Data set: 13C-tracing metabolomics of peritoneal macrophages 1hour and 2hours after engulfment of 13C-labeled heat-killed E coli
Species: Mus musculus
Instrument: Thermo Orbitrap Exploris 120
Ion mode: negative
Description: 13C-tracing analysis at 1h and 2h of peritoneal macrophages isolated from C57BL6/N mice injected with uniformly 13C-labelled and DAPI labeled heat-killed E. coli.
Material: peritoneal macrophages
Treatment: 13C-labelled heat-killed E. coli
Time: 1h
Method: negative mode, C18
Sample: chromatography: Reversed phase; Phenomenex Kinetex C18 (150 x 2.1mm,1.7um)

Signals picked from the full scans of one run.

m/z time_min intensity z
447.245 2.91 1.1e5 -
307.195 2.91 1.1e5 -
275.050 2.91 9.7e4 -
737.492 2.91 8.7e4 -
597.529 2.91 8.2e4 -
127.841 2.91 7.9e4 -
187.098 2.91 1.3e5 -
575.248 2.91 8.0e4 -
101.024 2.92 8.8e4 -
378.294 2.92 8.3e4 -
712.987 2.92 1.4e5 -
125.900 2.92 1.0e5 -
773.534 2.93 2.3e5 -
169.834 2.93 1.2e5 -
725.524 2.93 1.0e5 -
134.891 2.93 1.0e5 -
667.315 2.93 8.7e4 -
448.187 2.93 8.6e4 -
159.942 2.93 7.7e4 -
369.268 2.93 6.3e5 -
714.508 2.93 2.6e5 -
313.165 2.93 1.1e5 -
591.343 2.93 1.1e5 -
336.966 2.93 8.0e4 -
367.256 2.94 4.6e5 -
331.264 2.94 1.3e5 -
341.168 2.94 1.2e5 -
80.975 2.94 1.1e5 -
129.056 2.94 1.0e5 -
850.646 2.94 8.3e4 -
716.524 2.94 8.1e4 -
863.565 2.94 3.8e5 1
389.288 2.94 1.3e5 -
775.547 2.94 1.2e5 -
564.251 2.94 1.1e5 -
341.137 2.94 8.6e4 -
284.268 2.94 8.3e4 -
114.020 2.94 8.1e4 -
277.058 2.94 7.7e4 -
583.398 2.94 7.4e4 -
